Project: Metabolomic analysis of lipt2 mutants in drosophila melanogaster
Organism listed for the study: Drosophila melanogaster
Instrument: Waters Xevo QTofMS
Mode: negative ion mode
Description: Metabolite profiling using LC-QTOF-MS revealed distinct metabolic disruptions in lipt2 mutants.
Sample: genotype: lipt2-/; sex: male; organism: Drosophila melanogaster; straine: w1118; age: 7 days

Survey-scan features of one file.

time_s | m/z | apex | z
758 | 183.068 | 4.1e0 | -
758 | 308.127 | 4.1e0 | -
758 | 296.121 | 3.0e0 | -
759 | 170.081 | 1.2e1 | -
759 | 280.132 | 6.1e0 | -
759 | 157.997 | 2.6e1 | -
759 | 118.930 | 1.9e1 | -
759 | 352.937 | 7.1e0 | -
759 | 270.138 | 4.1e0 | -
759 | 115.074 | 3.0e0 | -
760 | 144.972 | 1.3e1 | -
760 | 60.018 | 9.1e0 | -
760 | 199.809 | 2.0e0 | -
761 | 199.142 | 1.8e1 | -
761 | 96.965 | 5.1e0 | -
761 | 129.094 | 3.0e0 | -
762 | 274.127 | 1.5e1 | -
762 | 128.004 | 9.1e0 | -
762 | 112.895 | 6.1e0 | -
763 | 199.145 | 1.8e1 | -
763 | 202.094 | 1.7e1 | -
763 | 145.087 | 1.6e1 | -
764 | 134.943 | 1.2e1 | -
764 | 120.924 | 9.3e0 | -
765 | 175.091 | 1.1e1 | -
765 | 143.033 | 9.1e0 | -
765 | 264.139 | 8.1e0 | -
765 | 111.082 | 6.1e0 | -
766 | 266.123 | 9.9e0 | -
766 | 99.043 | 9.1e0 | -
766 | 105.020 | 4.7e0 | -
766 | 133.007 | 3.0e0 | -
767 | 118.966 | 9.1e0 | -
767 | 90.997 | 5.1e0 | -
768 | 254.973 | 6.1e0 | -
768 | 122.093 | 5.1e0 | -
768 | 182.834 | 3.0e0 | -
768 | 142.022 | 2.1e1 | -
768 | 89.023 | 1.9e1 | -
768 | 109.041 | 5.1e0 | -
769 | 157.082 | 1.3e1 | -
769 | 100.931 | 1.3e1 | -
770 | 168.101 | 2.9e1 | -
770 | 73.030 | 8.1e0 | -
770 | 96.043 | 4.1e0 | -
771 | 294.157 | 6.1e0 | -
772 | 142.017 | 2.6e1 | -
773 | 92.927 | 1.6e1 | -
773 | 87.011 | 1.0e1 | -
773 | 238.997 | 1.0e1 | -
773 | 120.933 | 8.1e0 | -
773 | 312.924 | 4.1e0 | -
773 | 201.092 | 3.0e0 | -
773 | 104.957 | 6.1e0 | -
774 | 89.025 | 1.9e1 | -
774 | 202.089 | 1.2e1 | -
775 | 99.052 | 5.1e0 | -
775 | 91.007 | 3.0e0 | -
775 | 134.943 | 1.4e1 | -
775 | 144.975 | 1.4e1 | -
775 | 111.022 | 4.1e0 | -
775 | 158.565 | 3.0e0 | -
776 | 157.997 | 2.4e1 | -
776 | 242.135 | 1.4e1 | -
776 | 60.019 | 1.0e1 | -
776 | 114.057 | 4.1e0 | -
777 | 74.944 | 9.3e0 | -
777 | 182.133 | 4.1e0 | -
778 | 217.046 | 2.2e1 | -
778 | 226.138 | 6.1e0 | -
779 | 135.043 | 1.4e1 | -
779 | 144.414 | 3.7e0 | -
779 | 142.166 | 3.0e0 | -
779 | 59.678 | 2.0e0 | -
780 | 108.903 | 2.5e1 | -
780 | 184.067 | 7.9e0 | -
780 | 73.031 | 5.1e0 | -
780 | 111.022 | 4.1e0 | -
780 | 322.140 | 3.0e0 | -
781 | 155.074 | 1.7e1 | -
781 | 116.969 | 1.5e1 | -
781 | 111.083 | 7.1e0 | -
781 | 201.021 | 2.0e0 | -
782 | 143.073 | 1.0e1 | -
783 | 202.099 | 1.4e1 | -
783 | 129.085 | 4.0e0 | -
783 | 139.076 | 3.0e0 | -
783 | 418.958 | 2.0e0 | -
783 | 136.057 | 2.0e0 | -
784 | 200.098 | 2.7e1 | -
784 | 282.127 | 5.6e0 | -
784 | 220.051 | 4.1e0 | -
785 | 74.940 | 1.1e1 | -
785 | 87.043 | 1.1e1 | -
785 | 169.048 | 9.1e0 | -
785 | 216.125 | 7.1e0 | -
785 | 91.008 | 4.1e0 | -
785 | 130.947 | 1.9e1 | -
785 | 219.045 | 1.4e1 | -
785 | 135.047 | 1.1e1 | -
785 | 96.970 | 1.0e1 | -
785 | 401.137 | 5.1e0 | -
786 | 89.026 | 1.7e1 | -
786 | 87.047 | 1.1e1 | -
786 | 121.031 | 5.6e0 | -
787 | 238.992 | 1.2e1 | -
787 | 143.035 | 8.8e0 | -
787 | 254.970 | 7.1e0 | -
787 | 105.022 | 5.1e0 | -
788 | 196.134 | 2.6e1 | -
788 | 202.095 | 1.3e1 | -
788 | 120.930 | 1.3e1 | -
789 | 135.041 | 1.3e1 | -
789 | 87.008 | 7.1e0 | -
789 | 143.986 | 6.1e0 | -
789 | 116.972 | 2.3e1 | -
789 | 118.931 | 2.3e1 | -
789 | 172.102 | 9.1e0 | -
789 | 87.011 | 8.5e0 | -
791 | 119.037 | 2.4e1 | -
792 | 169.988 | 1.9e1 | -
792 | 129.088 | 5.1e0 | -
792 | 101.058 | 3.0e0 | -
792 | 336.977 | 3.0e0 | -
792 | 134.941 | 1.1e1 | -
792 | 208.999 | 3.0e0 | -
792 | 96.925 | 2.0e0 | -
793 | 144.974 | 1.4e1 | -
794 | 97.066 | 3.0e0 | -
794 | 119.033 | 2.4e1 | -
794 | 217.048 | 2.0e1 | -
794 | 255.077 | 2.0e0 | -
795 | 155.071 | 1.5e1 | -
795 | 111.083 | 9.1e0 | -
795 | 199.086 | 4.1e0 | -
796 | 89.023 | 2.3e1 | -
796 | 110.899 | 1.7e1 | -
796 | 120.926 | 1.2e1 | -
796 | 91.004 | 9.1e0 | -
796 | 74.940 | 8.1e0 | -
796 | 128.007 | 8.1e0 | -
796 | 153.055 | 2.9e0 | -
796 | 505.983 | 2.0e0 | -
797 | 324.912 | 2.0e0 | -
798 | 60.016 | 1.2e1 | -
798 | 154.087 | 7.1e0 | -
798 | 182.988 | 6.1e0 | -
798 | 182.828 | 3.0e0 | -
799 | 116.973 | 2.4e1 | -
799 | 102.957 | 1.8e1 | -
799 | 227.077 | 8.1e0 | -
799 | 132.945 | 2.7e1 | -
799 | 280.134 | 7.1e0 | -
800 | 174.112 | 5.4e0 | -
800 | 124.050 | 3.0e0 | -
801 | 108.903 | 1.9e1 | -
801 | 130.945 | 1.9e1 | -
801 | 100.933 | 1.8e1 | -
801 | 242.142 | 8.1e0 | -
801 | 161.081 | 3.0e0 | -
801 | 118.930 | 2.1e1 | -
801 | 156.103 | 6.6e0 | -
801 | 104.952 | 6.1e0 | -
801 | 172.094 | 4.1e0 | -
803 | 110.899 | 2.0e1 | -
803 | 155.069 | 1.5e1 | -
803 | 87.045 | 1.1e1 | -
803 | 119.089 | 9.1e0 | -
803 | 129.016 | 7.1e0 | -
803 | 200.099 | 1.6e1 | -
803 | 247.037 | 5.1e0 | -
804 | 118.972 | 9.1e0 | -
804 | 105.016 | 6.1e0 | -
804 | 114.022 | 4.7e0 | -
804 | 255.951 | 3.0e0 | -
805 | 104.957 | 1.0e1 | -
806 | 217.050 | 1.7e1 | -
806 | 99.044 | 4.1e0 | -
808 | 94.922 | 1.2e1 | -
808 | 157.088 | 9.2e0 | -
808 | 169.052 | 8.1e0 | -
808 | 128.003 | 5.7e0 | -
808 | 160.109 | 1.3e1 | -
808 | 144.971 | 1.1e1 | -
809 | 101.022 | 8.4e0 | -
810 | 99.047 | 5.1e0 | -
810 | 104.951 | 5.1e0 | -
810 | 134.892 | 4.1e0 | -
810 | 290.128 | 2.0e0 | -
810 | 171.099 | 1.0e1 | -
810 | 224.979 | 8.1e0 | -
810 | 115.081 | 5.1e0 | -
810 | 298.143 | 3.0e0 | -
812 | 322.958 | 5.1e0 | -
813 | 170.079 | 8.1e0 | -
813 | 226.157 | 2.0e0 | -
813 | 103.037 | 3.0e0 | -
813 | 296.131 | 2.0e0 | -
814 | 201.112 | 2.6e1 | -
814 | 112.894 | 8.1e0 | -
